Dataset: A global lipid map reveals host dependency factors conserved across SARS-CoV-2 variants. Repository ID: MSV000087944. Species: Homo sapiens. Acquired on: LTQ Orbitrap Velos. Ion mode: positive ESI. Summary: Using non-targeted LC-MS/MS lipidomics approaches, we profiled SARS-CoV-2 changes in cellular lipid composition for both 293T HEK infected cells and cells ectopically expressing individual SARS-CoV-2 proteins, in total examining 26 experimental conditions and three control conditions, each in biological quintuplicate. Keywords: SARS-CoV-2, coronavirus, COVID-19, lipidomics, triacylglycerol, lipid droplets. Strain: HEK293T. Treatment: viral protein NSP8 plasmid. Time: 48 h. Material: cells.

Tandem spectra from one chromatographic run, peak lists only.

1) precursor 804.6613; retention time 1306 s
Product m/z  Rel. Int.
184.0746  100
663.5361  58
164.0092  29
120.9666  21
186.0784  18
185.0778  18
146.9822  17
386.2781  16
761.5091  12
385.2752  10
387.2860  10
605.5549  8
641.5546  8
355.3232  7

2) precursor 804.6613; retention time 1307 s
Product m/z  Rel. Int.
761.4824  100
663.5721  93
746.6437  68
419.3359  65
605.6206  62
745.5734  60
420.4293  51
619.6132  45
418.4022  41
786.6561  30
664.5291  22
386.3558  18
464.4503  17
390.3253  14

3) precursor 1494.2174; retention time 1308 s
Product m/z  Rel. Int.
747.5627  100
746.5380  62
748.5728  55
761.6390  13
760.6302  10
930.5978  8
762.5571  8
1435.1411  6
931.6206  5
929.5032  3
1434.2654  2
832.5850  1

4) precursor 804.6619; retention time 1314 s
Product m/z  Rel. Int.
390.2722  100
415.3231  53
786.6181  13
663.5645  7
523.3850  4
746.6821  2
619.7325  2
538.3356  1
804.6561  1
605.5170  1
662.7209  1

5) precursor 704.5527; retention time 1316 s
Product m/z  Rel. Int.
340.2944  100
341.2976  63
339.2910  59
365.2675  13
266.2846  12
267.2878  9
364.2620  8
366.2688  8
184.0729  5
313.2763  4
314.2789  4
315.2818  4
97.1017  4
268.2921  4

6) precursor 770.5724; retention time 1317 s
Product m/z  Rel. Int.
629.5300  100
184.0474  25
710.5066  14
711.5497  5
630.1619  2
709.5158  2

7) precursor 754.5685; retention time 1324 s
Product m/z  Rel. Int.
393.3526  100
392.3270  63
394.3358  57
736.6425  34
362.3278  29
361.3257  18
363.3145  17
613.5684  9
711.5306  7
695.5387  5
735.8339  4
295.3430  2
294.3558  2
710.5464  2

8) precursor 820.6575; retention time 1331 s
Product m/z  Rel. Int.
762.6943  100
761.6378  37
679.6993  10
184.1356  9
635.7569  6
760.7118  4
802.7020  4
678.9335  3
777.8016  2
478.4749  2
634.7372  1
631.7044  1
692.6786  1

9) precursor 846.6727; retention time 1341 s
Product m/z  Rel. Int.
705.6161  100
661.6556  73
788.5863  72
786.6713  2
184.1224  1

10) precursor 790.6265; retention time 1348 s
Product m/z  Rel. Int.
184.0744  100
185.0779  21
186.0787  7
125.0004  2
167.9807  2
506.2645  2
441.2397  1
185.9912  1

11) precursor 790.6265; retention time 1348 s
Product m/z  Rel. Int.
184.0172  100
185.0120  24
506.2695  13
186.0113  9
747.5052  6
441.2723  6
508.2900  4
746.5147  2
167.8886  1
443.3339  1
484.2795  1
534.2736  1
507.1925  1
480.2748  1

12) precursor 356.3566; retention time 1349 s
Product m/z  Rel. Int.
338.3537  100
339.3376  19
268.2012  7
297.1989  4
174.8384  3
296.0629  2
310.3142  2
102.0811  2
284.3390  2
227.1983  2
320.9857  1
311.7201  1
254.2221  1

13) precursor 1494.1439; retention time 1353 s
Product m/z  Rel. Int.
747.3491  100
606.6901  73
607.5361  36
748.6914  35
746.2809  33
605.5246  29
734.5653  18
761.1533  12
760.5432  11
889.6525  11
1353.0629  7
733.1156  2

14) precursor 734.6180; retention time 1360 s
Product m/z  Rel. Int.
593.5192  100
184.0106  30
636.5098  25
555.4755  8
614.5668  7
537.5557  5
494.2872  4
493.3940  3
466.2411  2
465.3017  2
313.2492  1

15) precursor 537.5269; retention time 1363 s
Product m/z  Rel. Int.
281.2136  100
225.1516  42
297.1852  34
263.2318  26
141.1535  18
155.1612  17
239.1409  16
169.1405  15
99.1039  12
113.1111  12
127.0790  10
123.0365  9
183.1629  7
165.1264  7

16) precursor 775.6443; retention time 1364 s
Product m/z  Rel. Int.
184.0744  100
185.0781  13
651.5892  12
634.5815  10
677.5507  4
186.0790  4
146.9819  3
650.5939  2
117.0541  2
633.5747  2
120.9665  2
323.9888  1
605.5334  1
229.0213  1

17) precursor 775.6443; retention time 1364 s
Product m/z  Rel. Int.
634.5936  100
733.6105  57
651.6080  47
184.0342  29
717.4648  25
677.5837  24
633.6120  19
632.6390  18
716.2128  14
650.6364  13
185.0878  9
386.2697  9
732.6658  8
414.3284  8

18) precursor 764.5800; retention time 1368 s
Product m/z  Rel. Int.
262.2546  100
263.2580  34
164.0095  21
722.5228  13
120.9669  12
146.9828  11
250.2547  11
280.2652  10
721.5189  7
264.2702  6
602.5667  5
641.5496  4
624.5461  4
587.5995  4

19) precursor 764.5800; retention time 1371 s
Product m/z  Rel. Int.
262.2548  100
721.5195  18
164.0096  16
639.5926  13
184.0746  13
250.2547  11
120.9669  10
280.2656  10
264.2704  9
640.5951  6
623.5424  6
279.2702  5
601.5601  4
586.5964  4

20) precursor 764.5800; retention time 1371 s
Product m/z  Rel. Int.
721.4766  100
584.5267  82
262.2271  56
639.6192  50
602.5958  27
640.6976  19
586.6014  14
623.6338  6
641.5891  5
764.5823  5
638.6532  5
264.2520  5
572.5102  4
386.2649  4

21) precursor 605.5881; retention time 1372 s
Product m/z  Rel. Int.
570.5435  100
588.5322  72
299.2896  72
346.3974  65
341.3297  6
589.1397  2
587.0594  1

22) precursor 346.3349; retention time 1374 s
Product m/z  Rel. Int.
272.2974  100
135.0654  21
121.0893  20
271.3071  17
97.0424  11
149.1152  11
253.2924  9
81.0963  8
95.0691  8
98.0836  7
158.1883  6
136.1029  6
83.1150  6
163.1022  5

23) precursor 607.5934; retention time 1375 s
Product m/z  Rel. Int.
495.2700  100
551.3307  53
537.3177  12
439.2056  10
95.0858  10
184.0683  6
510.2180  4
419.9981  4
113.0156  3
206.8192  3
252.2878  3
572.9735  3
100.0395  3
250.0378  3

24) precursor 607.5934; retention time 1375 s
Product m/z  Rel. Int.
572.5204  100
551.2735  98
590.3744  84
300.2379  35
347.3380  27
299.2806  25
348.3594  23
301.3303  21
346.3040  18
495.2515  15
537.3365  12
571.6165  8
550.2423  6
342.3716  4

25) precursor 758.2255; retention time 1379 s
Product m/z  Rel. Int.
299.0636  100
359.0306  73
149.0458  49
415.0392  49
355.0722  41
281.0528  37
225.0444  31
221.0858  29
239.0965  28
341.0199  25
167.0565  24
344.9785  18
429.0912  15
285.0115  13

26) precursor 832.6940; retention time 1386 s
Product m/z  Rel. Int.
418.3041  100
691.6838  65
774.6224  52
415.3712  42
773.6229  30
814.5367  24
523.3766  23
492.4830  18
647.6600  17
772.9156  12
731.5902  12
551.3985  10
493.4575  9
730.6246  7

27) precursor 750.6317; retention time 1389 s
Product m/z  Rel. Int.
184.0301  100
185.0152  33
186.0427  10
729.0995  2
707.6212  1
512.4545  1
511.3815  1

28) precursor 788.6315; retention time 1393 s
Product m/z  Rel. Int.
730.4485  100
731.0701  62
184.0059  14
392.2584  6
589.4989  4
462.3498  2
728.6542  1
647.5938  1
364.2212  1
712.6206  1

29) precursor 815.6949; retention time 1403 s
Product m/z  Rel. Int.
184.0163  100
185.0036  26
797.6971  20
755.4772  10
756.4924  8
186.0132  7
796.7047  6
757.6121  3
754.4011  3
632.6390  1

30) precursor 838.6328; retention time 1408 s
Product m/z  Rel. Int.
146.9827  100
655.5638  57
633.5854  41
654.6109  25
779.5591  18
778.6041  9
653.6075  8
838.6351  7
467.2565  4
265.2546  2
652.6033  2
95.0861  2
109.1018  2
497.3035  1

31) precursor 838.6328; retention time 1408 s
Product m/z  Rel. Int.
779.8931  100
778.7785  36
655.6916  14
777.9254  6
654.8591  2

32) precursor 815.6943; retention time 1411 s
Product m/z  Rel. Int.
184.0238  100
797.6865  29
185.0016  17
185.9989  7
796.6747  4
756.6293  3
755.9377  2
509.5029  2
757.7604  2
630.6821  1
513.3614  1
785.6207  1

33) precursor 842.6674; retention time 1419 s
Product m/z  Rel. Int.
184.0345  100
783.5750  16
766.6533  11
784.6303  10
782.6198  5
799.6748  2
604.6937  2
657.6588  2
622.6637  2
781.4517  2
823.7928  1
680.8005  1

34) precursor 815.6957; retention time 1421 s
Product m/z  Rel. Int.
184.0744  100
185.0781  20
815.6876  11
186.0789  5
125.0006  1

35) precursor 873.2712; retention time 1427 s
Product m/z  Rel. Int.
731.5979  100
164.0092  95
732.6033  58
120.9666  41
709.6171  31
146.9826  25
710.6210  24
184.0741  17
829.5759  15
813.5814  14
791.5760  12
788.5551  11
423.3854  11
814.5875  11

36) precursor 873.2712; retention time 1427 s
Product m/z  Rel. Int.
829.6420  100
731.6638  82
813.5674  63
732.6628  54
830.6600  54
814.7100  28
790.7084  17
828.5156  10
749.7111  9
791.6953  8
788.5727  7
854.7513  7
815.6628  7
750.6615  4

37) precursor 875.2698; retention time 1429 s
Product m/z  Rel. Int.
815.5181  100
816.7034  57
184.0078  40
689.6837  18
831.5358  18
550.3776  15
790.8085  14
690.7402  12
691.9976  7
734.1075  7
792.6895  7
832.6528  6
839.6796  5
817.6566  5

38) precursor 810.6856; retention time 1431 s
Product m/z  Rel. Int.
146.9826  100
627.6035  70
751.5785  47
184.0744  37
605.5457  23
262.2547  22
164.0093  22
647.6007  20
626.5888  19
810.6760  17
120.9667  14
627.5259  14
669.5797  12
207.9996  9

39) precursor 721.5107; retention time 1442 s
Product m/z  Rel. Int.
184.0742  100
185.0782  16
437.2039  5
431.3039  3
409.9829  3
383.8872  3
301.6956  3
229.0789  3
622.6720  3
258.1508  3
400.7226  3
442.0411  3
163.8130  2
280.2357  2

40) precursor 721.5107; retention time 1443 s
Product m/z  Rel. Int.
184.0396  100
185.1726  27
703.7269  20
437.3306  18
580.6197  16
597.6550  16
704.5788  16
465.3168  14
702.8432  14
663.6227  10
435.3925  10
464.2387  9
411.4096  8
338.3077  7

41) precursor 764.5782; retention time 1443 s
Product m/z  Rel. Int.
640.6039  100
146.9827  28
600.6117  4
184.0745  3
618.6240  3
102.1283  2
640.7904  1
335.3325  1

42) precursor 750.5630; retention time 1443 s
Product m/z  Rel. Int.
184.0745  100
626.5902  36
185.0785  16
387.2926  13
186.0802  9
146.9832  9
585.2159  7
164.0097  5
512.8406  5
244.2905  5
707.5083  5
112.9188  5
391.9490  4
632.6895  4

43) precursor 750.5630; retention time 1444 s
Product m/z  Rel. Int.
626.6992  100
707.5197  42
184.0441  36
732.8004  21
663.5439  19
364.2706  14
652.6434  11
390.2902  10
185.0889  10
692.7063  9
706.7566  9
690.7596  7
392.3441  6
609.5630  6

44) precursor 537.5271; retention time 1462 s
Product m/z  Rel. Int.
281.2345  100
297.2764  52
225.2059  41
263.2572  39
155.1280  30
141.0779  30
239.1929  28
127.1314  20
99.0874  16
183.2057  15
123.1427  9
280.2455  9
257.2964  9
137.1248  8

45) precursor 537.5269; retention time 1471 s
Product m/z  Rel. Int.
281.1784  100
297.2303  39
263.3109  33
225.1931  32
155.1660  28
169.2081  21
141.1468  20
239.2424  20
183.1747  17
127.1457  17
113.1436  12
151.1588  9
137.1400  8
179.2107  7

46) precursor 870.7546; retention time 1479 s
Product m/z  Rel. Int.
794.6479  100
812.5517  37
632.6173  19
184.0574  12
650.5493  10
811.3569  6
870.7424  4
813.4371  2
795.3192  2
793.3303  2
614.6130  1

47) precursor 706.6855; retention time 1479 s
Product m/z  Rel. Int.
184.0745  100
580.3657  13
264.2709  6
362.0579  6
523.4798  5
286.1028  5
555.5404  5
507.0176  5
351.2482  5
377.9577  5
191.0223  5
114.0129  4
131.9890  4

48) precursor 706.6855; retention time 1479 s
Product m/z  Rel. Int.
184.0808  100
580.3801  98
688.6744  61
630.7917  55
565.6118  48
648.6137  44
579.3977  30
675.6915  24
356.3862  23
499.0789  18
689.6364  16
357.3858  15
646.6334  12
405.3192  12

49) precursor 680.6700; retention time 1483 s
Product m/z  Rel. Int.
663.5996  100
662.8964  67
604.6055  58
622.5883  48
662.0839  31
557.5882  19
593.6827  15
596.7092  15
341.0370  12
337.3828  10
492.4321  10
436.5203  9
441.3583  9
620.4972  9

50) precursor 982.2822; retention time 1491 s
Product m/z  Rel. Int.
359.0305  100
299.0628  98
149.0458  85
355.0714  71
225.0446  71
221.0859  58
239.0956  55
357.0695  44
360.0312  43
341.0198  42
361.0259  39
300.0647  36
167.0565  36
281.0530  35

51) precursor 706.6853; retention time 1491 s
Product m/z  Rel. Int.
184.0743  100
579.3705  3
249.7237  3
174.1537  3
136.8887  3
424.2042  3
150.9121  3
325.0761  3

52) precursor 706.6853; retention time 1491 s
Product m/z  Rel. Int.
183.9920  100
688.7210  61
580.3852  57
565.6176  19
689.6163  17
579.3080  16
675.6525  16
453.2426  10
630.7239  8
454.3336  8
548.4631  7
692.0560  7
356.3459  6
601.8132  6

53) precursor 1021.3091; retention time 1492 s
Product m/z  Rel. Int.
961.8015  100
962.8685  79
1004.1931  32
405.4906  31
978.0680  30
1014.4398  30
878.9601  29
988.9969  28
433.3030  25
953.1188  25
941.6832  25
939.7416  21
416.2523  21
661.8408  21

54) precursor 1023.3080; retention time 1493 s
Product m/z  Rel. Int.
964.7393  100
963.8030  91
1005.1509  28
961.4492  25
840.9424  24
1006.0302  21
884.2733  20
955.6704  19
311.8222  18
643.2061  18
636.4386  13
941.8709  11
839.4437  10
903.8738  10

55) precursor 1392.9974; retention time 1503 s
Product m/z  Rel. Int.
800.3625  100
1374.9742  84
851.2839  82
310.3325  77
791.5911  76
871.4550  74
832.4921  64
804.4376  63
900.5629  56
817.7098  55
843.9155  51
782.5852  45
845.3464  43
825.5092  43

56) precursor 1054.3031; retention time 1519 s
Product m/z  Rel. Int.
299.0634  100
355.0717  86
184.0744  79
359.0304  75
221.0858  61
225.0446  57
149.0458  52
239.0970  47
285.0122  35
415.0388  34
167.0568  31
281.0521  28
341.0184  22
344.9794  17

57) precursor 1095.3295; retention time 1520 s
Product m/z  Rel. Int.
1036.7694  100
1038.0592  71
1078.1790  69
1014.7975  67
1086.4349  47
720.2731  38
820.4265  30
908.9465  29
1028.6221  28
1065.6855  27
1052.9426  26
869.7177  24
685.4005  23
868.7362  23

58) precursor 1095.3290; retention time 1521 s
Product m/z  Rel. Int.
1036.9442  100
954.8679  57
1077.1399  53
491.3130  47
1075.8533  45
723.5703  39
725.0851  38
1037.8354  37
1035.9297  34
1022.1082  30
1010.9277  28
1013.6904  26
490.2845  25
869.6412  24

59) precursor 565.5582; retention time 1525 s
Product m/z  Rel. Int.
309.2072  100
291.3078  49
297.2244  47
253.2850  45
169.1312  32
281.3486  27
183.1745  25
155.1143  22
239.1982  21
127.1405  21
197.1904  20
141.1254  18
113.0590  16
257.2094  14

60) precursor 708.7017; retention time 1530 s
Product m/z  Rel. Int.
632.7033  100
650.6907  85
691.6711  51
689.9565  32
667.7292  30
690.7294  29
676.6572  13
648.6631  13
545.9021  10
489.3309  10
541.4802  8
184.1156  8
652.4926  7
654.5401  6

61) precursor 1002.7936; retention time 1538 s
Product m/z  Rel. Int.
984.8388  100
983.8025  91
738.6450  62
920.7705  54
985.9044  34
934.8069  28
766.8163  25
504.4392  25
912.7681  24
720.6138  23
819.9388  16
522.5253  14
943.1492  14
942.4303  13

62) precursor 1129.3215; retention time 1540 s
Product m/z  Rel. Int.
299.0633  100
359.0307  95
355.0720  91
225.0444  84
149.0458  77
239.0964  75
221.0855  58
356.0725  44
285.0117  41
281.0533  40
167.0563  38
300.0649  35
360.0300  32
415.0392  26

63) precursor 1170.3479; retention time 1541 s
Product m/z  Rel. Int.
1153.8617  100
1152.9845  57
1111.0223  51
919.5716  36
1044.7185  35
1071.1042  32
1053.8555  30
1027.2584  29
463.4978  28
1030.8103  26
1034.9750  23
1069.7894  23
768.5135  21
799.5352  21

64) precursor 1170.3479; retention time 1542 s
Product m/z  Rel. Int.
1152.0820  100
1052.2618  98
965.4393  84
1088.0769  72
557.5028  64
1134.0737  64
1152.9645  63
730.7368  62
1109.9843  61
568.3937  58
747.5236  52
447.3445  49
1154.1412  49
1082.1549  49

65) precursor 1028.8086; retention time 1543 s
Product m/z  Rel. Int.
764.4871  100
504.3821  42
845.7313  36
746.6934  32
968.7361  29
946.7147  27
998.9359  22
997.0702  21
1010.6580  17
982.8604  16
969.8437  16
955.6967  10
960.1642  10
970.7231  8

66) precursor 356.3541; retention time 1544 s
Product m/z  Rel. Int.
314.3492  100
296.1780  35
265.3042  33
312.3321  32
151.1106  24
269.0467  23
268.0069  21
106.0894  15
324.2456  14
297.1268  14
121.0644  13
271.0138  12
214.9894  10
281.2895  8

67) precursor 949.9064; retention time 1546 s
Product m/z  Rel. Int.
399.3604  100
605.6017  73
338.3073  16
268.3015  7
949.9096  4
132.0664  2

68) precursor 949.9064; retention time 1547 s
Product m/z  Rel. Int.
605.6613  100
606.2894  39
268.2889  4
931.8063  2
338.3003  2

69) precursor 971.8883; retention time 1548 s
Product m/z  Rel. Int.
939.9924  100
940.9648  47
953.9442  4
840.9990  4
896.0578  4
954.9697  3
634.6851  2
874.1112  1
842.0217  1

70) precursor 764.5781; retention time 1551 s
Product m/z  Rel. Int.
746.6251  100
745.6824  22
623.5980  16
747.6283  11
729.7320  9
184.1019  7
640.6517  6
721.6273  6
663.5163  6
704.5341  6
706.6028  5
728.7737  5
732.6539  5
493.5107  5

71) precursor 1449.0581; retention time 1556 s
Product m/z  Rel. Int.
872.4840  100
873.4166  97
874.5305  65
871.5029  58
855.4341  50
856.5219  45
845.5634  41
854.5074  39
853.5320  34
900.6420  33
899.6475  30
846.5823  23
827.4839  13
879.6569  13

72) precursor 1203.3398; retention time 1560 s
Product m/z  Rel. Int.
225.0445  100
299.0636  100
149.0458  97
359.0312  82
221.0855  76
239.0965  75
355.0723  66
167.0569  49
285.0115  47
281.0527  40
300.0647  37
360.0321  35
356.0729  34
341.0185  28

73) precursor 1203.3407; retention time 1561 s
Product m/z  Rel. Int.
299.0638  100
359.0310  98
225.0449  77
355.0721  72
221.0862  67
149.0460  66
239.0966  60
281.0526  41
285.0117  36
167.0568  33
341.0194  32
360.0314  30
300.0641  29
356.0741  28

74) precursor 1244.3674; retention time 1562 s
Product m/z  Rel. Int.
923.8990  100
1125.3451  98
1227.1591  66
1187.7242  49
951.5266  49
924.8849  44
1228.2318  43
1187.0004  41
1210.1484  35
658.5452  33
1213.6780  33
1185.8196  31
857.5002  29
910.9237  29

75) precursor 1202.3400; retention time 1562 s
Product m/z  Rel. Int.
355.0722  100
359.0305  83
299.0636  79
225.0443  68
239.0967  56
221.0857  55
149.0458  44
429.0915  38
415.0392  35
281.0531  33
167.0567  26
341.0191  24
285.0111  20
419.0010  11

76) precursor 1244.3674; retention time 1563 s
Product m/z  Rel. Int.
1226.0802  100
1226.9637  45
924.0259  41
896.8091  35
1015.8510  29
923.3455  26
621.3409  25
733.5991  24
610.3472  22
1211.9332  21
1224.8345  21
1184.9513  20
463.3780  20
897.9093  20

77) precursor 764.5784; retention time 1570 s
Product m/z  Rel. Int.
746.5457  100
493.3959  97
521.4061  58
465.4197  50
547.5245  42
745.5383  36
519.4356  31
575.4239  31
747.5934  29
603.5237  11
495.4857  10
623.6591  9
663.5889  5
491.2723  5

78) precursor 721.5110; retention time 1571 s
Product m/z  Rel. Int.
184.0743  100
185.0787  14
397.2795  9
437.2075  7
202.1708  6
302.1110  6
409.9906  6
98.0009  6
641.0279  6
324.1098  6
208.2597  6
435.4772  6
431.7491  5
173.1466  5

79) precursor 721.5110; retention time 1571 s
Product m/z  Rel. Int.
184.0749  100
397.3011  62
703.8734  60
703.0834  49
595.3550  41
663.5026  39
639.4724  39
597.6183  36
623.6572  28
465.3851  25
437.3212  24
580.6914  23
185.1661  21
661.7006  21

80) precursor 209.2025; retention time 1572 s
Product m/z  Rel. Int.
182.2068  100
192.1853  14
149.1872  12
110.1438  11
73.0998  11
167.9412  8
125.0015  6
181.1154  3
69.0534  2
165.1142  2
150.1886  1

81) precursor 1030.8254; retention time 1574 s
Product m/z  Rel. Int.
948.7183  100
766.6634  65
962.6583  54
504.3821  39
970.6579  23
971.9660  19
914.6581  19
847.8384  15
748.6287  12
1001.0132  12
1012.2038  11
912.5763  9
1012.9087  9
988.6700  8

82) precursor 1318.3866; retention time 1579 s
Product m/z  Rel. Int.
1277.7931  100
1258.1199  83
1300.1552  75
1287.8918  61
697.5007  51
1011.8554  51
904.6367  45
1228.1060  42
1204.0220  42
1061.6667  39
1256.3845  31
1269.7946  30
1157.7877  27
1272.0382  26

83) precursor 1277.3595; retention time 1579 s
Product m/z  Rel. Int.
355.0467  100
429.0550  70
281.0699  59
356.0563  50
430.0671  48
341.0318  47
503.1470  36
357.0146  36
431.0615  33
327.0423  24
504.0637  23
342.0455  22
325.0034  22
343.0683  19

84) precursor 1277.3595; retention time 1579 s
Product m/z  Rel. Int.
355.0350  100
429.0450  93
280.9993  60
356.0119  56
340.9554  51
430.0608  48
502.9524  44
504.0906  35
282.0559  20
341.9759  14
325.0339  13
415.0787  13
266.9006  13
1243.2457  9

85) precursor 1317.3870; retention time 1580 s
Product m/z  Rel. Int.
1298.9835  100
1257.3389  45
1268.5695  23
1300.1221  20
512.3867  20
1285.0696  19
1226.8181  19
1302.0598  17
1229.1184  13
1231.4769  12
1271.9579  11
1286.7035  11
1184.8822  8
850.7902  7

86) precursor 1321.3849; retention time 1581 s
Product m/z  Rel. Int.
1290.5417  100
1285.7419  49
1303.8693  38
769.6176  24
1275.3601  17
762.3522  5

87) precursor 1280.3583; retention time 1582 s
Product m/z  Rel. Int.
355.0909  100
357.1506  86
431.1069  56
430.1367  52
356.0067  46
341.0229  43
326.9906  42
358.0325  41
281.0591  40
343.0226  39
282.9801  36
1246.5857  33
342.0977  32
1261.9800  31

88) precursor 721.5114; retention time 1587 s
Product m/z  Rel. Int.
184.0743  100
185.0780  17
299.9789  9
511.2422  8
319.0333  7
167.9603  7
191.1830  7
330.3311  7
247.9257  6
705.1287  6
370.4532  6
311.8599  6
122.9225  6
297.1043  6

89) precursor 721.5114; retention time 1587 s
Product m/z  Rel. Int.
183.9859  100
703.6586  58
580.6804  53
437.1361  47
663.1912  45
397.3286  43
661.5582  31
595.3300  29
597.4975  21
712.3170  20
465.1848  20
623.5549  18
581.4520  17
639.5223  15

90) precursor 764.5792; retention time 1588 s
Product m/z  Rel. Int.
746.5394  100
745.5635  49
493.3933  37
521.4609  27
663.4052  12
519.4615  11
549.5332  11
747.5752  11
467.4404  9
679.3673  9
721.5195  9
729.6930  8
704.4832  7
184.0428  6

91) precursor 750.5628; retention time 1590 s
Product m/z  Rel. Int.
732.6685  100
707.6176  87
692.6201  64
626.6367  57
663.5735  51
364.3238  49
390.4106  26
652.6077  21
392.3259  18
365.1444  17
668.9080  16
609.5060  16
184.0068  15
690.6774  14
